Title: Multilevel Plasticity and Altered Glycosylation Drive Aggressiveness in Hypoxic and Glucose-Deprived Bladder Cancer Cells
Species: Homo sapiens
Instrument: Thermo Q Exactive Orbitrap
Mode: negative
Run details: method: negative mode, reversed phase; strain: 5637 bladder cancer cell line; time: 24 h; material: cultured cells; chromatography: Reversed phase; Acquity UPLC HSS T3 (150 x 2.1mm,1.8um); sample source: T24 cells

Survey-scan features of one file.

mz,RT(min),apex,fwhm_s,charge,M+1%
388.1080,4.39,1.7e5,7,-,-
137.9094,4.39,1.2e5,421,-,-
241.1451,4.39,1.1e5,9,-,-
193.0505,4.39,9.9e4,8,-,-
148.9424,4.41,7.7e4,21,-,-
317.0340,4.43,3.2e5,8,-,-
301.0617,4.43,2.3e5,7,-,-
201.1498,4.43,7.5e4,7,-,-
356.8918,4.43,6.3e4,17,-,-
315.8262,4.45,4.3e5,243,-,-
212.9162,4.45,1.3e5,205,-,-
184.9503,4.45,8.1e4,25,-,-
294.9834,4.45,7.7e4,7,-,-
240.8304,4.45,7.5e4,26,-,-
222.8637,4.45,7.1e4,16,-,-
248.9134,4.45,6.7e4,21,-,-
407.7929,4.45,6.1e4,9,-,-
465.8213,4.48,2.0e5,196,-,-
214.8910,4.48,1.2e5,13,-,-
150.9150,4.48,1.1e5,229,-,-
149.9125,4.48,6.9e4,8,-,-
449.8489,4.50,8.4e4,114,-,-
169.9072,4.50,8.0e4,30,-,-
341.8373,4.50,7.6e4,22,-,-
185.0819,4.50,7.4e4,18,-,-
313.8217,4.50,6.5e4,17,-,-
90.0267,4.50,5.6e4,8,-,-
405.8654,4.52,1.2e5,188,-,-
227.1293,4.52,1.1e5,7,-,-
329.2345,4.52,8.9e4,5,-,-
114.9878,4.54,2.3e5,357,-,-
371.8707,4.54,7.3e4,29,-,-
333.7929,4.54,7.0e4,10,-,-
184.9342,4.54,6.5e4,16,-,-
466.8181,4.56,4.8e5,202,-,-
491.1214,4.59,4.4e5,8,1,26
230.9867,4.59,9.5e4,7,-,-
328.8369,4.59,8.9e4,34,-,-
171.0197,4.59,7.3e4,50,-,-
176.9690,4.59,7.3e4,43,-,-
296.8841,4.59,6.0e4,13,-,-
276.9148,4.63,5.3e5,304,-,-
143.9009,4.63,3.0e5,288,-,-
262.8595,4.63,2.5e5,253,-,-
387.8600,4.63,1.3e5,140,-,-
154.9469,4.63,1.1e5,332,-,-
372.9896,4.63,7.0e4,29,-,-
103.0391,4.63,7.0e4,20,-,-
522.7750,4.63,6.8e4,22,-,-
171.0660,4.63,6.7e4,24,-,-
137.0350,4.63,6.2e4,7,-,-
340.8369,4.65,4.7e5,265,-,-
434.8689,4.65,2.0e5,202,-,-
147.9385,4.65,2.0e5,284,-,-
297.8390,4.65,1.7e5,273,-,-
214.8904,4.65,1.2e5,12,-,-
454.8223,4.65,1.1e5,174,-,-
274.8920,4.65,1.1e5,94,-,-
182.9052,4.65,9.4e4,24,-,-
518.8335,4.65,8.7e4,110,-,-
101.9240,4.65,7.6e4,29,-,-
119.9382,4.65,6.2e4,14,-,-
312.8555,4.67,2.6e5,204,-,-
438.8233,4.67,1.1e5,157,-,-
316.8703,4.67,7.3e4,43,-,-
451.1442,4.69,3.0e5,7,-,-
333.2084,4.69,2.7e5,7,-,-
414.2148,4.69,1.7e5,7,-,-
300.8327,4.69,1.7e5,251,-,-
387.1958,4.69,1.4e5,7,-,-
481.1774,4.69,1.3e5,7,-,-
180.9890,4.69,8.3e4,5,-,-
387.8425,4.69,7.1e4,22,-,-
129.0186,4.69,6.9e4,26,-,-
307.9384,4.69,6.8e4,9,-,-
192.9101,4.69,6.8e4,13,-,-
320.9029,4.72,9.5e4,317,-,-
322.9178,4.72,9.3e4,46,-,-
217.0986,4.72,8.7e4,10,-,-
392.8494,4.72,7.5e4,39,-,-
316.8260,4.72,6.2e4,29,-,-
467.8358,4.74,1.2e5,180,-,-
277.9158,4.74,1.1e5,192,-,-
168.9313,4.74,1.0e5,250,-,-
333.7926,4.74,8.1e4,39,-,-
128.0346,4.74,6.5e4,22,-,-
353.2348,4.76,3.1e5,8,-,-
184.9504,4.76,7.4e4,9,-,-
327.8487,4.78,2.6e5,182,-,-
306.8697,4.78,2.6e5,267,-,-
456.7893,4.78,1.8e5,191,-,-
330.8082,4.78,1.6e5,241,-,-
303.9128,4.78,1.4e5,367,-,-
339.8399,4.78,1.2e5,287,-,-
222.8996,4.78,9.3e4,127,-,-
163.0760,4.78,7.2e4,7,-,-
159.0658,4.78,7.2e4,33,-,-
227.2021,4.78,6.9e4,8,-,-
241.2179,4.78,6.8e4,16,-,-
278.9109,4.78,6.6e4,16,-,-
208.0982,4.78,6.4e4,9,-,-
356.8916,4.78,5.6e4,8,-,-
354.8682,4.80,2.0e5,187,-,-
359.9949,4.80,1.4e5,7,-,-
464.8236,4.80,8.7e4,137,-,-
337.8926,4.80,8.3e4,77,-,-
171.0197,4.80,8.2e4,44,-,-
171.8708,4.80,7.0e4,18,-,-
353.8716,4.80,6.6e4,9,-,-
258.9168,4.83,4.4e5,300,-,-
229.1449,4.83,2.8e5,8,-,-
354.8923,4.83,2.3e5,265,-,-
232.8795,4.83,2.2e5,321,-,-
266.8860,4.83,1.4e5,273,-,-
311.8712,4.83,1.1e5,110,-,-
240.8304,4.83,7.6e4,21,-,-
326.9048,4.83,7.3e4,61,-,-
241.1452,4.85,9.3e4,25,-,-
172.1420,4.85,6.7e4,9,-,-
176.9615,4.87,1.4e5,13,-,-
174.8939,4.87,6.3e4,26,-,-
407.7931,4.87,6.2e4,18,-,-
397.0274,4.89,1.2e5,5,-,-
310.8953,4.89,1.2e5,266,-,-
174.9497,4.89,1.0e5,81,-,-
214.8910,4.91,1.1e5,20,-,-
381.0553,4.91,9.4e4,5,-,-
296.8313,4.91,8.5e4,57,-,-
308.7707,4.91,8.5e4,123,-,-
310.9033,4.91,7.9e4,46,-,-
338.8418,4.91,7.6e4,27,-,-
187.8695,4.91,7.2e4,16,-,-
175.0175,4.91,6.1e4,7,-,-
293.9052,4.93,2.3e5,258,-,-
192.9100,4.93,7.5e4,17,-,-
156.9388,4.93,5.9e4,14,-,-
218.9704,4.93,5.8e4,12,-,-
324.8582,4.96,2.5e5,249,-,-
289.9386,4.96,1.0e5,199,-,-
222.8637,4.96,6.0e4,20,-,-
178.9488,4.98,3.9e5,389,-,-
197.0204,4.98,1.6e5,8,-,-
323.8596,4.98,1.2e5,217,-,-
418.8962,4.98,8.6e4,59,-,-
378.8465,4.98,8.4e4,30,-,-
208.0981,4.98,8.3e4,10,-,-
313.8218,4.98,7.2e4,21,-,-
201.1133,4.98,6.8e4,10,-,-
256.8390,4.98,6.7e4,29,-,-
165.0405,4.98,6.6e4,34,-,-
224.9796,5.00,1.4e5,9,-,-
324.8652,5.00,1.3e5,133,-,-
326.9049,5.00,6.3e4,9,-,-
160.9757,5.02,4.1e5,392,-,-
450.8460,5.02,3.6e5,203,-,-
483.8083,5.02,1.4e5,200,-,-
292.8918,5.02,1.2e5,165,-,-
127.1121,5.02,1.1e5,8,-,-
248.0159,5.02,9.9e4,7,-,-
198.9077,5.02,8.1e4,55,-,-
144.9588,5.02,6.1e4,14,-,-
357.8273,5.04,1.3e5,163,-,-
329.8456,5.04,9.1e4,133,-,-
108.9878,5.04,6.0e4,7,-,-
139.1122,5.06,2.2e5,8,-,-
215.1655,5.06,1.7e5,12,-,-
242.9086,5.06,1.4e5,294,-,-
213.1499,5.06,1.1e5,7,-,-
281.8558,5.06,8.2e4,43,-,-
179.0711,5.09,1.4e5,8,-,-
314.1984,5.09,1.3e5,5,-,-
252.9041,5.09,1.2e5,219,-,-
438.8580,5.09,1.1e5,132,-,-
296.8842,5.09,8.9e4,37,-,-
351.0409,5.09,7.7e4,7,-,-
371.8705,5.11,7.8e4,12,-,-
147.0136,5.11,6.2e4,18,-,-
226.9706,5.13,1.1e5,146,-,-
135.9703,5.13,7.8e4,22,-,-
235.9267,5.13,7.0e4,20,-,-
455.7929,5.13,6.2e4,14,-,-
227.1293,5.15,2.6e5,7,-,-
385.8457,5.15,2.5e5,308,-,-
272.8838,5.15,1.5e5,295,-,-
314.8294,5.15,1.4e5,242,-,-
384.8482,5.15,9.7e4,171,-,-
310.9319,5.15,6.9e4,22,-,-
272.9600,5.15,6.4e4,20,-,-
297.1719,5.17,1.8e5,9,-,-
308.8994,5.17,1.7e5,174,-,-
232.9250,5.20,2.0e5,354,-,-
369.8732,5.20,1.1e5,72,-,-
214.8905,5.20,1.0e5,12,-,-
122.0321,5.20,7.0e4,76,-,-
146.0242,5.20,6.0e4,14,-,-
187.1339,5.22,2.5e5,10,-,-
714.1536,5.22,9.3e4,7,-,-
375.8169,5.22,7.2e4,27,-,-
103.0391,5.22,7.0e4,35,-,-
614.2285,5.24,4.7e5,8,1,34
